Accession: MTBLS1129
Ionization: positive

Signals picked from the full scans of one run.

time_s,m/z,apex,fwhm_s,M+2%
49,210.021,5.5e3,2,-
49,261.057,3.5e4,7,-
49,181.026,7.6e3,3,-
49,113.034,2.4e4,6,-
49,364.064,1.6e4,9,-
49,171.534,1.5e4,6,-
50,203.008,1.4e4,4,-
50,346.019,7.7e3,6,-
50,402.011,6.2e3,8,-
50,264.051,5.5e3,3,-
50,329.028,6.1e4,6,-
50,135.030,5.8e3,7,-
50,162.529,1.3e4,6,-
50,380.995,6.1e3,6,-
50,210.018,5.7e3,4,-
51,313.051,1.1e4,6,-
51,192.008,6.7e3,6,-
51,464.096,9.2e3,3,-
51,121.064,9.8e3,4,-
52,95.049,3.9e4,4,-
52,204.062,1.1e4,4,-
52,118.064,1.1e4,4,-
52,283.024,1.1e4,4,-
52,401.101,9.0e3,3,-
52,220.026,6.0e3,6,-
52,91.054,3.9e4,4,-
52,266.033,3.3e4,4,-
52,317.998,9.4e3,4,-
54,324.075,6.6e3,2,-
54,279.092,7.2e3,25,-
54,360.023,6.4e3,6,-
54,265.060,5.8e3,3,-
55,203.023,2.1e4,3,-
55,173.029,1.7e4,4,-
55,389.044,1.3e4,2,6
55,240.975,1.0e4,4,-
55,344.057,8.9e3,5,-
55,351.096,8.8e3,2,-
55,143.001,8.0e3,2,-
55,187.045,7.1e3,1,-
55,166.018,6.9e3,2,-
55,180.515,6.2e3,6,-
55,382.965,5.9e3,3,-
55,464.072,5.7e3,3,-
55,124.990,5.3e3,3,-
55,124.027,5.3e3,2,-
55,389.040,1.2e4,2,7
55,202.038,9.4e3,4,-
55,331.001,8.5e3,4,-
55,322.076,8.3e3,6,-
55,205.995,6.7e3,4,-
55,204.979,6.6e3,3,-
55,274.097,6.4e3,2,-
55,132.101,2.4e4,3,-
55,86.096,2.2e4,3,-
55,216.056,1.4e4,2,-
56,272.960,7.8e3,5,-
56,236.070,1.6e4,13,-
56,270.131,1.2e4,6,-
56,211.056,6.3e3,2,-
58,176.038,2.8e4,3,-
60,86.096,3.9e4,3,-
60,301.143,2.2e4,3,-
60,432.235,2.0e4,3,-
60,347.149,1.7e4,3,-
60,319.153,1.4e4,3,-
60,470.185,1.2e4,2,-
60,399.110,1.0e4,3,-
60,200.075,7.7e3,4,-
60,364.138,7.0e3,3,-
60,300.004,6.9e3,4,-
60,275.090,6.3e3,4,-
61,234.065,8.0e3,3,-
61,652.108,5.7e3,5,-
61,241.981,3.3e4,2,-
61,316.054,3.3e4,1,-
61,88.953,2.5e4,1,-
61,198.940,1.7e4,1,-
61,77.038,1.4e4,2,-
61,276.066,1.4e4,2,-
61,91.054,8.6e3,1,-
62,385.127,2.6e4,6,10
62,170.065,9.8e3,7,-
62,279.092,6.9e3,26,-
62,651.105,2.4e4,5,-
62,635.135,1.1e4,5,-
62,327.055,1.7e4,6,-
63,484.115,3.8e4,4,10
63,318.067,1.4e4,4,-
63,355.073,1.3e4,4,-
63,337.042,1.3e4,4,-
63,275.566,9.1e3,4,-
63,538.126,7.7e3,4,-
63,217.707,6.4e3,4,-
63,334.043,6.1e3,4,-
63,353.018,5.7e3,3,-
63,319.066,5.5e3,3,-
63,345.030,4.4e4,5,-
63,130.048,1.4e4,4,-
63,298.570,1.2e4,4,-
63,165.048,6.3e3,2,-
66,189.007,2.4e4,3,-
66,272.956,5.4e3,2,-
69,130.966,1.4e4,78,-
69,255.942,6.7e3,4,-
69,165.046,6.9e3,49,-
69,255.945,6.7e3,4,-
69,311.124,5.9e3,5,-
74,141.958,2.8e4,77,-
74,218.151,8.8e3,13,-
75,255.942,7.6e3,9,-
75,290.086,3.3e4,5,3
76,348.069,9.2e3,6,-
79,110.008,2.8e4,76,-
79,218.148,1.1e4,8,-
81,158.026,2.6e4,78,-
81,218.151,1.1e4,32,-
81,236.070,3.0e4,46,-
81,255.945,8.0e3,6,-
82,185.114,5.6e3,16,-
82,273.954,1.2e4,36,-
82,220.023,5.8e3,27,-
83,255.942,7.6e3,4,-
84,257.975,6.6e3,14,-
87,309.042,6.7e3,9,-
87,284.099,2.0e4,6,-
87,308.046,9.5e3,8,-
87,269.086,5.7e3,6,-
88,306.081,2.8e4,6,-
88,322.054,8.6e3,7,-
88,574.160,1.4e4,4,5
88,119.034,8.6e3,6,-
88,229.152,6.3e3,6,-
88,220.999,2.0e4,6,-
88,135.029,6.2e3,5,-
88,193.002,5.6e3,6,-
88,412.076,5.5e3,7,-
89,353.040,3.1e4,6,-
89,159.027,1.5e4,8,-
89,371.049,9.4e3,6,-
91,88.952,2.5e4,1,-
91,140.999,2.0e4,6,-
91,77.038,1.7e4,2,-
91,198.940,1.6e4,1,-
91,375.198,1.5e4,2,-
91,285.102,1.5e4,2,-
91,188.919,1.3e4,2,-
91,318.878,1.2e4,2,-
91,88.022,1.2e4,2,-
91,220.874,1.1e4,3,-
91,350.835,1.1e4,2,-
91,231.907,9.0e3,15,-
91,100.111,9.0e3,2,-
91,151.034,7.5e3,51,-
91,368.847,5.4e3,1,-
92,255.942,8.3e3,5,-
97,255.942,7.4e3,4,-
98,273.951,1.2e4,4,-
98,255.945,7.5e3,13,-
100,235.046,8.0e3,4,-
102,158.960,7.2e3,21,-
103,159.968,1.0e4,52,-
103,203.034,9.0e3,50,-
103,290.945,8.6e3,50,-
103,220.023,7.3e3,21,-
103,273.955,1.2e4,10,-
104,255.942,7.0e3,4,-
104,160.986,1.5e4,51,-
105,128.019,2.1e4,53,-
105,187.055,6.2e3,50,-
105,118.122,9.3e3,49,-
105,257.975,7.3e3,11,-
106,262.163,5.7e3,5,-
106,112.050,5.4e3,3,-
106,79.018,7.2e3,51,-
106,134.116,1.3e4,8,-
106,123.054,9.6e3,2,-
106,275.073,5.3e3,3,-
108,185.022,6.4e3,15,-
109,412.256,1.5e4,3,17
109,304.640,5.7e3,3,-
109,285.667,1.4e4,3,-
110,192.065,1.9e4,3,-
110,146.058,1.0e4,3,-
110,209.090,1.0e4,3,-
110,136.074,5.3e3,2,-
110,257.979,5.4e3,3,-
111,167.011,8.2e3,50,-
111,255.942,8.0e3,2,-
111,184.001,6.1e3,24,-
111,271.670,5.7e3,3,-
112,630.083,4.5e4,2,6
112,334.520,1.8e4,2,-
112,668.028,1.7e4,2,-
112,280.674,1.2e4,2,-
112,338.047,1.0e4,2,-
112,271.667,7.5e3,3,-
112,397.014,6.4e3,2,-
112,652.061,6.3e3,2,-
112,383.011,6.2e3,3,-
